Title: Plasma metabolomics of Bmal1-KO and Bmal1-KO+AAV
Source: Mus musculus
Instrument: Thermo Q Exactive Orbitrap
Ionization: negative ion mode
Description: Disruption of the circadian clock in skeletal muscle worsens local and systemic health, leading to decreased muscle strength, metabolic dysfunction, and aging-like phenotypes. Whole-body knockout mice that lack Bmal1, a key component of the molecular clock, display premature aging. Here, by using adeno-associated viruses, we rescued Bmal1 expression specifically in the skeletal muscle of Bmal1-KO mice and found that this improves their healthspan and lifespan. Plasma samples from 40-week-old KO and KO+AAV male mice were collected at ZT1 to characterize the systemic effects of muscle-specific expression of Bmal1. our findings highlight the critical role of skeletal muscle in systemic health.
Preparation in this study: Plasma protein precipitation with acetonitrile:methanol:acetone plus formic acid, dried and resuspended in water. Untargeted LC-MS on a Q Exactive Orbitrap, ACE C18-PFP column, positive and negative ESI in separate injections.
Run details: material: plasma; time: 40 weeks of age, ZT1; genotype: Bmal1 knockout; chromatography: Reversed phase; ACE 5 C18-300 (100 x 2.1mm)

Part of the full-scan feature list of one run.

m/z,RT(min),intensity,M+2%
189.775,11.56,9.5e5,-
568.265,11.57,1.9e7,7
590.247,11.57,5.0e6,-
607.276,11.58,8.3e6,9
629.258,11.58,4.0e6,8
142.066,11.58,1.2e6,-
229.061,11.58,6.1e7,1
303.134,11.58,5.1e7,2
371.122,11.60,2.7e6,3
243.160,11.63,2.1e6,2
89.024,11.65,2.5e6,-
235.097,11.70,1.2e6,1
201.149,11.71,9.6e5,-
174.956,11.73,1.3e6,-
243.160,11.75,1.2e6,1
329.233,11.78,9.9e5,3
604.325,11.85,1.0e6,8
257.176,12.11,1.8e6,2
213.149,12.16,2.4e6,1
309.170,12.19,1.9e6,2
293.176,12.23,1.3e7,3
361.163,12.23,1.2e6,3
213.149,12.24,1.8e6,1
595.288,12.44,2.2e6,7
309.170,12.48,2.7e6,2
619.288,12.49,8.7e6,8
378.241,12.52,1.8e6,3
595.288,12.60,1.4e6,7
619.288,12.63,6.0e6,7
420.250,12.65,6.0e6,4
374.244,12.65,1.7e6,4
586.314,12.67,1.0e6,10
512.299,12.69,4.8e6,5
239.129,12.72,1.1e6,2
538.314,12.77,2.0e6,6
562.314,12.77,2.7e6,7
215.165,12.78,1.9e6,1
586.314,12.79,1.8e6,8
239.165,12.85,3.6e6,1
293.176,12.87,5.4e6,2
538.314,12.93,1.3e7,6
265.147,12.95,1.6e6,4
476.278,12.98,1.6e7,5
500.278,13.01,2.6e7,5
568.265,13.01,1.2e6,7
524.277,13.02,2.1e7,6
592.265,13.02,1.0e6,6
297.153,13.03,1.1e6,5
632.317,13.08,1.5e6,7
295.155,13.09,1.8e6,-
564.330,13.09,7.1e7,6
588.330,13.11,2.5e7,7
612.330,13.12,1.2e7,7
524.278,13.14,1.2e7,5
476.278,13.14,1.1e7,5
500.278,13.14,1.7e7,5
526.315,13.18,3.5e6,6
612.330,13.22,2.3e7,7
588.330,13.23,3.1e7,7
564.330,13.26,9.5e7,6
504.304,13.26,1.3e6,6
632.317,13.30,1.6e6,8
502.294,13.33,1.1e6,-
614.345,13.34,1.2e6,7
452.278,13.35,1.1e6,4
194.082,13.41,1.4e7,1
552.330,13.41,1.4e6,5
241.181,13.46,4.0e6,1
614.345,13.46,1.3e6,8
590.345,13.47,1.2e7,7
526.293,13.47,1.1e6,6
540.330,13.52,3.8e7,6
608.317,13.52,1.6e6,7
452.278,13.55,1.2e7,4
317.212,13.55,1.0e6,3
311.168,13.56,2.2e6,-
275.165,13.56,1.1e6,2
478.293,13.57,4.6e6,-
614.345,13.59,2.1e6,8
590.346,13.60,1.6e7,7
295.227,13.62,1.9e6,-
277.144,13.64,1.6e6,2
608.317,13.67,1.6e6,6
542.336,13.69,6.6e6,2
540.330,13.70,1.2e8,-
541.333,13.71,3.3e7,-
480.304,13.71,1.6e6,-
566.345,13.74,2.0e7,6
478.293,13.74,7.5e6,-
564.330,13.79,7.6e6,-
588.330,13.79,2.0e6,-
311.168,13.83,1.4e6,4
584.356,13.83,1.1e6,6
297.243,13.84,1.1e6,2
566.346,13.89,7.9e7,7
506.319,13.89,1.0e6,6
634.333,13.92,1.6e6,7
343.227,13.95,2.8e6,4
526.351,13.98,2.2e6,5
592.361,14.00,1.8e6,5
319.227,14.02,1.4e7,3
387.215,14.02,1.5e6,4
221.154,14.07,9.9e6,1
850.560,14.07,9.3e5,22
325.184,14.08,2.2e6,4
552.367,14.15,1.8e6,-
592.361,14.17,4.3e6,7
554.346,14.26,6.4e6,6
233.154,14.30,2.3e6,1
480.309,14.60,8.0e6,4
568.361,14.65,9.3e6,6
339.199,14.68,1.3e6,4
112.985,14.77,4.8e6,-
269.131,14.77,1.6e6,-
146.938,14.77,1.0e6,-
190.928,14.77,9.3e5,-
636.348,14.81,1.3e6,8
569.364,14.83,2.1e7,3
568.361,14.85,6.9e7,-
594.377,14.93,5.6e6,7
311.201,14.93,1.4e6,3
423.275,15.13,9.4e5,4
399.274,15.22,1.2e7,4
389.246,15.22,1.0e6,33
301.217,15.41,3.8e6,3
582.377,15.48,1.7e6,6
277.217,15.55,2.2e6,2
802.560,15.68,3.7e6,-
327.233,15.82,4.3e7,3
395.220,15.82,2.1e6,4
321.204,16.01,1.1e6,2
253.217,16.02,4.9e6,2
401.290,16.04,9.6e6,4
371.220,16.04,3.5e6,4
391.262,16.04,1.6e6,32
659.525,16.05,1.6e6,12
303.233,16.05,6.6e7,3
329.248,16.20,1.9e6,3
596.392,16.23,2.3e6,7
347.220,16.31,3.1e6,3
279.232,16.31,4.9e7,2
325.238,16.31,1.8e6,3
329.248,16.55,6.5e6,3
305.248,16.65,1.7e6,2
367.264,16.68,1.1e6,4
826.560,16.77,2.5e6,-
827.563,16.83,1.2e6,-
305.248,16.91,1.4e6,3
331.264,16.91,1.6e6,4
116.928,16.99,1.8e6,-
830.591,16.99,1.3e6,15
106.041,17.01,3.8e6,-
146.938,17.01,3.5e6,-
190.928,17.01,2.6e6,-
83.025,17.01,1.7e6,-
84.009,17.02,1.7e6,1
